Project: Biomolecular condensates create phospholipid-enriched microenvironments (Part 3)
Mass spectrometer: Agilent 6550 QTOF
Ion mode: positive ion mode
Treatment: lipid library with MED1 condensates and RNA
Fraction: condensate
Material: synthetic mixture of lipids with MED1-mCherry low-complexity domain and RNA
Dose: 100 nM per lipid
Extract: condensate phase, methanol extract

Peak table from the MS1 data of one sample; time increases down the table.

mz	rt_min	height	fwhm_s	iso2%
179.143	26.03	1.3e4	39	-
313.147	26.03	1.1e4	32	-
215.164	26.03	1.1e4	32	-
241.147	26.03	1.0e4	27	-
327.080	26.03	9.4e3	32	-
205.121	26.03	9.3e3	30	-
233.117	26.03	9.2e3	6	-
265.247	26.05	3.4e4	31	-
347.177	26.05	3.1e4	31	-
365.161	26.05	2.7e4	31	-
303.195	26.05	2.2e4	31	-
95.080	26.05	2.0e4	31	-
207.169	26.05	2.0e4	31	-
287.230	26.05	1.7e4	31	-
273.215	26.05	1.5e4	31	-
358.218	26.05	1.5e4	31	-
254.141	26.05	1.4e4	31	-
267.225	26.05	1.2e4	31	-
197.112	26.05	1.2e4	12	-
347.064	26.05	1.1e4	14	-
268.157	26.05	9.1e3	31	-
255.124	26.06	5.0e4	32	-
195.102	26.06	3.5e4	38	-
285.171	26.06	3.0e4	32	-
181.051	26.06	2.4e4	32	-
199.170	26.06	2.0e4	32	-
155.107	26.06	1.7e4	32	-
181.123	26.06	1.6e4	32	-
253.216	26.06	1.6e4	37	-
275.257	26.06	1.2e4	28	-
177.057	26.06	9.6e3	32	-
342.198	26.06	9.0e3	14	-
269.134	26.08	5.3e4	31	-
162.094	26.08	3.5e4	31	-
155.065	26.08	3.5e4	31	-
420.327	26.08	2.3e4	31	-
269.242	26.08	2.1e4	31	-
195.132	26.08	1.9e4	31	-
310.120	26.08	1.9e4	31	-
340.210	26.08	1.5e4	30	-
268.222	26.08	1.2e4	31	-
279.224	26.08	1.2e4	31	-
331.182	26.08	9.0e3	12	-
213.179	26.10	2.3e4	31	-
213.107	26.10	1.8e4	31	-
223.119	26.10	1.6e4	9	-
291.224	26.10	1.5e4	26	-
256.185	26.10	1.4e4	31	-
201.082	26.10	1.4e4	31	-
217.115	26.10	1.3e4	31	-
195.169	26.10	1.3e4	31	-
181.153	26.10	1.2e4	31	-
269.203	26.10	1.1e4	9	-
327.073	26.10	9.9e3	30	-
267.125	26.11	4.1e4	32	-
323.186	26.11	2.9e4	32	-
261.109	26.11	2.8e4	36	-
313.195	26.11	2.7e4	29	-
220.143	26.11	2.6e4	32	-
95.086	26.11	2.3e4	32	-
213.113	26.11	1.8e4	32	-
177.128	26.11	1.4e4	32	-
281.176	26.11	1.3e4	32	-
275.166	26.11	1.2e4	32	-
281.250	26.11	1.2e4	32	-
211.206	26.11	9.9e3	32	-
268.163	26.11	9.6e3	32	-
344.206	26.11	9.4e3	14	-
250.189	26.11	9.0e3	32	-
149.061	26.13	4.4e4	32	-
282.280	26.13	2.5e4	32	-
213.150	26.13	2.4e4	32	-
183.102	26.13	2.2e4	32	-
191.107	26.13	2.0e4	32	-
211.099	26.13	1.9e4	32	-
210.122	26.13	1.9e4	32	-
127.076	26.13	1.8e4	32	-
132.067	26.13	1.5e4	32	-
102.092	26.13	1.2e4	32	-
121.064	26.13	1.1e4	32	-
247.095	26.13	1.1e4	32	-
207.139	26.13	9.8e3	32	-
190.108	26.13	9.4e3	36	-
297.223	26.13	8.8e3	15	-
241.179	26.13	8.4e3	32	-
313.188	26.15	2.9e4	31	-
291.260	26.15	2.5e4	31	-
183.096	26.15	2.4e4	31	-
181.117	26.15	1.7e4	31	-
265.208	26.15	1.4e4	26	-
292.193	26.15	1.4e4	31	-
199.090	26.15	1.0e4	20	-
253.240	26.15	1.0e4	31	-
316.084	26.16	3.3e4	32	-
177.089	26.16	3.1e4	32	-
210.194	26.16	2.3e4	38	-
167.107	26.16	1.2e4	32	-
173.088	26.16	1.2e4	32	-
99.045	26.16	1.1e4	32	-
143.107	26.16	1.1e4	32	-
269.209	26.16	1.0e4	29	-
199.097	26.16	8.9e3	8	-
295.105	26.18	3.7e4	32	-
203.140	26.18	2.5e4	8	-
239.128	26.18	2.5e4	8	-
109.066	26.18	1.2e4	32	-
261.186	26.18	1.1e4	32	-
239.233	26.18	9.6e3	38	-
270.144	26.18	9.0e3	7	-
280.260	26.18	8.5e3	32	-
346.005	26.20	5.1e4	31	-
107.044	26.20	3.5e4	31	-
344.109	26.20	2.6e4	31	-
261.236	26.20	1.7e4	31	-
227.123	26.20	1.5e4	31	-
279.263	26.20	1.5e4	31	-
239.193	26.20	1.5e4	31	-
270.137	26.20	1.0e4	22	-
155.071	26.21	3.4e4	38	-
306.131	26.21	2.2e4	32	-
282.245	26.21	1.4e4	32	-
266.184	26.21	1.3e4	32	-
264.244	26.21	1.1e4	27	-
233.155	26.21	1.0e4	32	-
267.153	26.23	4.5e4	31	-
328.207	26.23	3.2e4	31	-
267.188	26.23	2.4e4	31	-
259.192	26.23	1.9e4	17	-
175.104	26.23	1.9e4	13	-
123.039	26.23	1.9e4	31	-
289.243	26.23	1.7e4	31	-
163.105	26.23	1.3e4	31	-
281.243	26.23	1.1e4	31	-
170.084	26.23	1.0e4	26	-
314.091	26.26	1.6e4	31	-
233.185	26.26	1.4e4	31	-
229.082	26.26	1.4e4	31	-
266.177	26.26	1.3e4	31	-
173.081	26.26	1.1e4	10	-
210.151	26.26	1.0e4	17	-
190.101	26.26	1.0e4	31	-
255.153	26.28	2.4e4	31	-
228.227	26.28	1.2e4	31	-
233.148	26.28	1.1e4	31	-
123.075	26.30	1.3e4	31	-
275.159	26.30	1.2e4	31	-
99.039	26.30	9.7e3	23	-
115.034	26.31	5.0e4	31	-
241.211	26.31	2.7e4	31	-
213.143	26.31	2.5e4	31	-
163.069	26.31	2.5e4	31	-
219.098	26.31	2.0e4	31	-
242.170	26.31	1.3e4	31	-
251.123	26.31	1.3e4	31	-
143.101	26.31	1.0e4	10	-
342.192	26.31	9.7e3	6	-
181.080	26.31	9.2e3	20	-
255.118	26.33	5.2e4	31	-
267.118	26.33	4.5e4	31	-
249.216	26.33	4.0e4	31	-
219.167	26.33	3.4e4	31	-
137.054	26.33	3.0e4	31	-
285.164	26.33	2.9e4	31	-
282.273	26.33	2.4e4	31	-
171.096	26.33	1.8e4	31	-
179.101	26.33	1.3e4	31	-
270.169	26.33	1.3e4	31	-
249.141	26.33	1.1e4	31	-
261.179	26.33	1.1e4	31	-
281.204	26.33	1.1e4	26	-
215.157	26.33	9.1e3	8	-
105.028	26.33	8.9e3	8	-
223.120	26.34	1.7e4	17	-
165.049	26.36	5.1e4	31	-
224.123	26.36	3.5e4	31	-
316.078	26.36	3.4e4	31	-
195.096	26.36	3.3e4	31	-
177.083	26.36	3.0e4	31	-
261.103	26.36	2.9e4	31	-
255.226	26.36	2.3e4	31	-
341.192	26.36	2.3e4	31	-
214.085	26.36	1.8e4	31	-
211.092	26.36	1.7e4	31	-
282.239	26.36	1.5e4	31	-
201.107	26.36	1.5e4	31	-
177.122	26.36	1.3e4	31	-
232.149	26.36	1.2e4	31	-
179.137	26.36	1.2e4	31	-
111.075	26.36	1.1e4	31	-
449.285	26.36	1.0e4	31	-
191.137	26.36	9.6e3	26	-
159.097	26.36	9.3e3	15	-
163.034	26.38	3.4e4	31	-
138.086	26.38	2.7e4	31	-
236.092	26.38	1.4e4	31	-
283.260	26.38	1.2e4	11	-
241.139	26.38	1.1e4	31	-
269.201	26.38	1.1e4	17	-
197.113	26.38	1.1e4	15	-
264.237	26.38	1.0e4	31	-
